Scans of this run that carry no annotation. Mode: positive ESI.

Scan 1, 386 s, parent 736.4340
406.1934 : 100, 407.1967 : 19, 307.1246 : 12, 408.2012 : 4, 244.1235 : 3,
308.1248 : 3

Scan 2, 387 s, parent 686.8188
229.1542 : 100, 245.1145 : 49, 212.1009 : 27, 440.2469 : 26, 406.1907 : 20,
353.2299 : 20, 534.2139 : 19, 583.3215 : 18, 230.1548 : 14, 441.2524 : 13,
215.1371 : 12, 354.2321 : 12, 453.1597 : 11, 167.0800 : 11, 116.0717 : 10,
407.1911 : 9, 622.0221 : 9, 384.1424 : 9

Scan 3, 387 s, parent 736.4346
406.1936 : 100, 407.1963 : 23, 307.1297 : 12, 229.1543 : 9, 408.2014 : 6,
244.1302 : 5, 212.1042 : 4, 245.1109 : 3, 211.1422 : 3, 183.1484 : 3,
169.1321 : 2, 230.1105 : 2, 185.0878 : 2, 294.1481 : 2

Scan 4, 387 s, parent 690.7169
229.1546 : 100, 245.1126 : 78, 583.3204 : 33, 455.2657 : 28, 406.1891 : 23,
215.1383 : 19, 167.0813 : 19, 638.3448 : 18, 342.1820 : 18, 584.3186 : 17,
230.1631 : 16, 120.0815 : 15, 116.0723 : 15, 185.0940 : 13, 534.2148 : 13,
230.1069 : 12, 183.1531 : 12, 555.3213 : 12

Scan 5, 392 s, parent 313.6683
273.1317 : 100, 206.0548 : 40, 116.0698 : 22, 274.1358 : 21, 301.1276 : 18,
178.0601 : 12, 255.1198 : 6, 267.1088 : 6, 231.1232 : 5, 117.0784 : 4,
257.1123 : 4, 302.1313 : 4, 205.0744 : 4, 213.1445 : 4, 255.0884 : 4,
122.0626 : 4, 107.0512 : 4, 183.1498 : 4

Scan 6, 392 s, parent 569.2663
186.1231 : 100, 284.1239 : 60, 201.1238 : 45, 229.1534 : 34, 312.1557 : 32,
169.0947 : 21, 397.2017 : 20, 155.0822 : 20, 330.1634 : 20, 231.0979 : 17,
214.1181 : 17, 244.1324 : 14, 141.0978 : 13, 369.2102 : 13, 496.2672 : 11,
398.2068 : 10, 285.1331 : 10, 215.1428 : 10

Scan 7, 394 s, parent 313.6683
273.1321 : 100, 206.0564 : 51, 274.1378 : 24, 301.1305 : 13, 178.0595 : 10,
302.1334 : 7, 116.0682 : 6, 154.0838 : 6, 205.0775 : 5, 211.1379 : 4,
207.0540 : 4, 151.1155 : 4, 217.0314 : 4, 156.1041 : 4, 200.1508 : 4,
185.0897 : 4, 188.0668 : 4, 169.0946 : 4

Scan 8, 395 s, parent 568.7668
186.1223 : 100, 284.1235 : 86, 397.2111 : 49, 201.1218 : 25, 312.1557 : 22,
230.1128 : 18, 285.1239 : 16, 214.1194 : 16, 141.1035 : 16, 229.1538 : 16,
369.2159 : 15, 187.1240 : 13, 266.1499 : 13, 169.0961 : 13, 496.2853 : 13,
229.1195 : 13, 398.2026 : 12, 185.1657 : 11

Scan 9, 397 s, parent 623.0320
623.0328 : 100, 540.0067 : 92, 477.9872 : 40, 558.0153 : 33, 475.9921 : 21,
455.9860 : 20, 415.9718 : 20, 393.9696 : 19, 541.0106 : 13, 413.9758 : 13,
331.9524 : 11, 273.1333 : 11, 351.9545 : 10, 353.9553 : 7, 478.9832 : 7,
559.0244 : 6, 301.1332 : 6, 211.1434 : 6

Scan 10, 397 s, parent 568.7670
186.1224 : 100, 284.1228 : 59, 397.2072 : 41, 312.1527 : 34, 369.2121 : 31,
201.1208 : 23, 214.1188 : 20, 169.0955 : 15, 496.2811 : 14, 300.1531 : 14,
285.1254 : 13, 330.1673 : 12, 187.1265 : 11, 141.1012 : 10, 429.2316 : 9,
266.1496 : 9, 247.0696 : 8, 173.1277 : 8

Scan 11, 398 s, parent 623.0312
540.0049 : 100, 623.0333 : 94, 477.9883 : 33, 558.0154 : 29, 393.9707 : 22,
475.9951 : 22, 455.9867 : 18, 413.9758 : 14, 415.9747 : 14, 541.0082 : 12,
331.9517 : 11, 273.1328 : 8, 351.9584 : 8, 287.9457 : 6, 291.9365 : 6,
353.9502 : 5, 183.1486 : 5, 289.9431 : 5

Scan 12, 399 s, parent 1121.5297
1121.5236 : 100, 594.3139 : 12, 583.3263 : 10, 365.2179 : 10, 245.1141 : 9,
183.1119 : 9, 337.2203 : 8, 244.1256 : 8, 229.1515 : 7, 1105.4811 : 7,
430.2572 : 6, 504.2484 : 6, 514.2935 : 6, 344.1883 : 5, 242.1482 : 5,
627.3080 : 5, 130.0670 : 5, 215.1397 : 5

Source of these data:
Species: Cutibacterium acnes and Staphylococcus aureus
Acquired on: maXis
Preparation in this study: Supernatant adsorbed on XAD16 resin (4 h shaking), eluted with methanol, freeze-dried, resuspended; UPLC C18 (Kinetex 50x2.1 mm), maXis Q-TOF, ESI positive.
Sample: method: C18 reversed phase, ESI positive, maXis Q-TOF; medium: BHI liquid medium; strain: KPA171202 and JE2; material: culture supernatant XAD16 extract; setting: anaerobic culture; treatment: coculture
Project: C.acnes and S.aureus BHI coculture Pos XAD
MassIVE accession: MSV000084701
